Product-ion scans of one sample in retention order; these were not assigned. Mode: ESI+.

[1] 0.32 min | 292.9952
MZ=136.9668|INT=8
MZ=154.9777|INT=71
MZ=172.9883|INT=55
MZ=214.9810|INT=100
MZ=232.9917|INT=83

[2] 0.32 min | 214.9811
MZ=136.9670|INT=4
MZ=139.9541|INT=4
MZ=154.9778|INT=100
MZ=157.9648|INT=3
MZ=172.9884|INT=97
MZ=214.9810|INT=20

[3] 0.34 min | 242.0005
MZ=84.9598|INT=14
MZ=86.0964|INT=6
MZ=166.9732|INT=6
MZ=168.0784|INT=39
MZ=180.9842|INT=7
MZ=181.9970|INT=100
MZ=184.0735|INT=3
MZ=184.9837|INT=3
MZ=190.9881|INT=6
MZ=200.0070|INT=45
MZ=200.9726|INT=8
MZ=218.9835|INT=46
MZ=224.1047|INT=11
MZ=242.0005|INT=20

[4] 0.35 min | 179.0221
MZ=101.0031|INT=12
MZ=117.0545|INT=2
MZ=119.0009|INT=3
MZ=134.9560|INT=6
MZ=137.0117|INT=56
MZ=146.9957|INT=6
MZ=150.9510|INT=11
MZ=152.9665|INT=3
MZ=155.0222|INT=27
MZ=155.9786|INT=3
MZ=156.0088|INT=2
MZ=165.0066|INT=100
MZ=168.9614|INT=4
MZ=173.9893|INT=4

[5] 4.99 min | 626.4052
MZ=86.0965|INT=13
MZ=104.1070|INT=2
MZ=124.9999|INT=6
MZ=184.0732|INT=100
MZ=185.0767|INT=3
MZ=626.4030|INT=11

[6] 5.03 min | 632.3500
MZ=86.0965|INT=37
MZ=87.0442|INT=3
MZ=104.1069|INT=3
MZ=115.0391|INT=3
MZ=124.9998|INT=3
MZ=146.9817|INT=30
MZ=184.0733|INT=50
MZ=185.0765|INT=3
MZ=317.0393|INT=4
MZ=427.3067|INT=3
MZ=441.2379|INT=6
MZ=449.2867|INT=100
MZ=573.2793|INT=76
MZ=632.3525|INT=51

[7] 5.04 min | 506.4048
MZ=86.0964|INT=3
MZ=104.1069|INT=100
MZ=132.1018|INT=17
MZ=506.4047|INT=99

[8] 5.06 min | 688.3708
MZ=86.0965|INT=29
MZ=104.1070|INT=4
MZ=124.9998|INT=7
MZ=125.0596|INT=2
MZ=146.9816|INT=7
MZ=184.0732|INT=100
MZ=505.3082|INT=36
MZ=629.3052|INT=35
MZ=688.3772|INT=19

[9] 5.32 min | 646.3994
MZ=86.0965|INT=20
MZ=104.1071|INT=2
MZ=124.9997|INT=4
MZ=146.9816|INT=13
MZ=184.0733|INT=100
MZ=259.0342|INT=2
MZ=463.3351|INT=5
MZ=587.3158|INT=10
MZ=646.4011|INT=12

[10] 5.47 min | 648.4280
MZ=86.0965|INT=16
MZ=87.0442|INT=3
MZ=89.0599|INT=3
MZ=99.0442|INT=4
MZ=103.0389|INT=4
MZ=124.9998|INT=6
MZ=133.0855|INT=2
MZ=184.0733|INT=100
MZ=247.2059|INT=2
MZ=411.3104|INT=5
MZ=465.3186|INT=22
MZ=589.3099|INT=8

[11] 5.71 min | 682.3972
MZ=86.0965|INT=31
MZ=104.1068|INT=4
MZ=124.9999|INT=4
MZ=146.9818|INT=16
MZ=184.0733|INT=100
MZ=185.0783|INT=2
MZ=465.2303|INT=3
MZ=499.3387|INT=69
MZ=623.3316|INT=40
MZ=632.4240|INT=2

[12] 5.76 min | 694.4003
MZ=81.0702|INT=3
MZ=86.0966|INT=44
MZ=89.0596|INT=4
MZ=104.1072|INT=5
MZ=109.0646|INT=5
MZ=124.9999|INT=6
MZ=146.9819|INT=21
MZ=184.0733|INT=100
MZ=189.0523|INT=3
MZ=467.2522|INT=5
MZ=511.3390|INT=83
MZ=635.2255|INT=4
MZ=635.3315|INT=78
MZ=694.4053|INT=17

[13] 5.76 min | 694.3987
MZ=86.0966|INT=38
MZ=89.0599|INT=3
MZ=104.1068|INT=2
MZ=109.0649|INT=4
MZ=124.9999|INT=6
MZ=146.9817|INT=16
MZ=184.0734|INT=100
MZ=189.0517|INT=3
MZ=467.2472|INT=2
MZ=511.3392|INT=85
MZ=635.3317|INT=72
MZ=694.4034|INT=18

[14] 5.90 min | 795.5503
MZ=82.0843|INT=5
MZ=86.0966|INT=24
MZ=91.9020|INT=5
MZ=184.0733|INT=88
MZ=185.0768|INT=15
MZ=561.4347|INT=6
MZ=662.1526|INT=5
MZ=736.3967|INT=7
MZ=795.5443|INT=100

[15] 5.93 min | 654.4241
MZ=86.0964|INT=11
MZ=104.1070|INT=2
MZ=124.9994|INT=3
MZ=146.9818|INT=4
MZ=184.0734|INT=100
MZ=372.1440|INT=2
MZ=451.2549|INT=3
MZ=471.3472|INT=8
MZ=595.3352|INT=13
MZ=622.4053|INT=6

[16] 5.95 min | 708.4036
MZ=86.0966|INT=28
MZ=89.0599|INT=3
MZ=124.9997|INT=4
MZ=146.9818|INT=11
MZ=184.0734|INT=100
MZ=467.2534|INT=3
MZ=525.3549|INT=65
MZ=644.4278|INT=5
MZ=649.3472|INT=53

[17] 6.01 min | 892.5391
MZ=86.0965|INT=20
MZ=104.1070|INT=3
MZ=125.0002|INT=7
MZ=146.9818|INT=4
MZ=184.0733|INT=100
MZ=185.0773|INT=2
MZ=709.4655|INT=12
MZ=833.4529|INT=7
MZ=892.5347|INT=4

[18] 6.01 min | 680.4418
MZ=86.0965|INT=14
MZ=124.9998|INT=5
MZ=146.9818|INT=5
MZ=184.0733|INT=100
MZ=497.3597|INT=13
MZ=621.3528|INT=17
MZ=680.4476|INT=13

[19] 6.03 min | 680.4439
MZ=86.0965|INT=15
MZ=104.1069|INT=2
MZ=124.9997|INT=5
MZ=146.9816|INT=11
MZ=184.0733|INT=100
MZ=497.3608|INT=12
MZ=621.3537|INT=11
MZ=680.4421|INT=11

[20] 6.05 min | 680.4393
MZ=86.0965|INT=16
MZ=104.1071|INT=2
MZ=124.9998|INT=4
MZ=146.9819|INT=15
MZ=184.0732|INT=100
MZ=477.2652|INT=2
MZ=497.3584|INT=10
MZ=621.3539|INT=8
MZ=680.4429|INT=9

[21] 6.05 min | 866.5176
MZ=86.0965|INT=25
MZ=104.1071|INT=5
MZ=125.0002|INT=4
MZ=146.9816|INT=6
MZ=160.0378|INT=2
MZ=184.0732|INT=100
MZ=216.9489|INT=4
MZ=458.5544|INT=3
MZ=521.1465|INT=3
MZ=637.3987|INT=3
MZ=683.4628|INT=11
MZ=761.4034|INT=3
MZ=807.4476|INT=8
MZ=866.5160|INT=7

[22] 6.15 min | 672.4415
MZ=86.0965|INT=22
MZ=124.9999|INT=4
MZ=146.9816|INT=9
MZ=184.0732|INT=100
MZ=489.3557|INT=26
MZ=613.3470|INT=21

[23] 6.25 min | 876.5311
MZ=86.0965|INT=17
MZ=104.1069|INT=3
MZ=124.9998|INT=5
MZ=184.0732|INT=100
MZ=693.4717|INT=13
MZ=817.4597|INT=6
MZ=876.5261|INT=4

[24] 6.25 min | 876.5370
MZ=86.0965|INT=17
MZ=124.9996|INT=7
MZ=146.9819|INT=2
MZ=184.0732|INT=100
MZ=693.4707|INT=15
MZ=817.4567|INT=9
MZ=876.5321|INT=4

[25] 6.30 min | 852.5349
MZ=86.0964|INT=17
MZ=104.1069|INT=3
MZ=124.9998|INT=6
MZ=146.9822|INT=2
MZ=184.0732|INT=100
MZ=669.4696|INT=11
MZ=793.4528|INT=6
MZ=852.5312|INT=6

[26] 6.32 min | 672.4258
MZ=86.0965|INT=24
MZ=89.0597|INT=4
MZ=104.1072|INT=3
MZ=109.1005|INT=2
MZ=124.9998|INT=6
MZ=146.9814|INT=11
MZ=184.0732|INT=100
MZ=467.3741|INT=4
MZ=489.3547|INT=40
MZ=613.3485|INT=30
MZ=672.4216|INT=18

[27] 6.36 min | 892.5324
MZ=86.0965|INT=24
MZ=104.1070|INT=4
MZ=124.9996|INT=7
MZ=146.9817|INT=7
MZ=184.0733|INT=100
MZ=185.0766|INT=4
MZ=193.7795|INT=2
MZ=329.3681|INT=2
MZ=549.3569|INT=2
MZ=663.4196|INT=7
MZ=709.4666|INT=11
MZ=787.4136|INT=3
MZ=833.4522|INT=12
MZ=892.5358|INT=9

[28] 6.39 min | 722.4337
MZ=86.0965|INT=24
MZ=146.9817|INT=9
MZ=184.0731|INT=43
MZ=539.3701|INT=100
MZ=663.3627|INT=62
MZ=722.4316|INT=12

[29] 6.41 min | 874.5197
MZ=86.0965|INT=19
MZ=104.1067|INT=4
MZ=124.9997|INT=5
MZ=146.9817|INT=2
MZ=184.0732|INT=100
MZ=185.0757|INT=3
MZ=691.4557|INT=22
MZ=815.4431|INT=11
MZ=874.5252|INT=6

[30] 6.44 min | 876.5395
MZ=86.0966|INT=19
MZ=104.1068|INT=3
MZ=124.9999|INT=6
MZ=146.9818|INT=4
MZ=184.0733|INT=100
MZ=185.0763|INT=2
MZ=693.4692|INT=18
MZ=817.4579|INT=11
MZ=876.5439|INT=7

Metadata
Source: Tunicata
MS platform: 6545 Q-TOF LC/MS
Preparation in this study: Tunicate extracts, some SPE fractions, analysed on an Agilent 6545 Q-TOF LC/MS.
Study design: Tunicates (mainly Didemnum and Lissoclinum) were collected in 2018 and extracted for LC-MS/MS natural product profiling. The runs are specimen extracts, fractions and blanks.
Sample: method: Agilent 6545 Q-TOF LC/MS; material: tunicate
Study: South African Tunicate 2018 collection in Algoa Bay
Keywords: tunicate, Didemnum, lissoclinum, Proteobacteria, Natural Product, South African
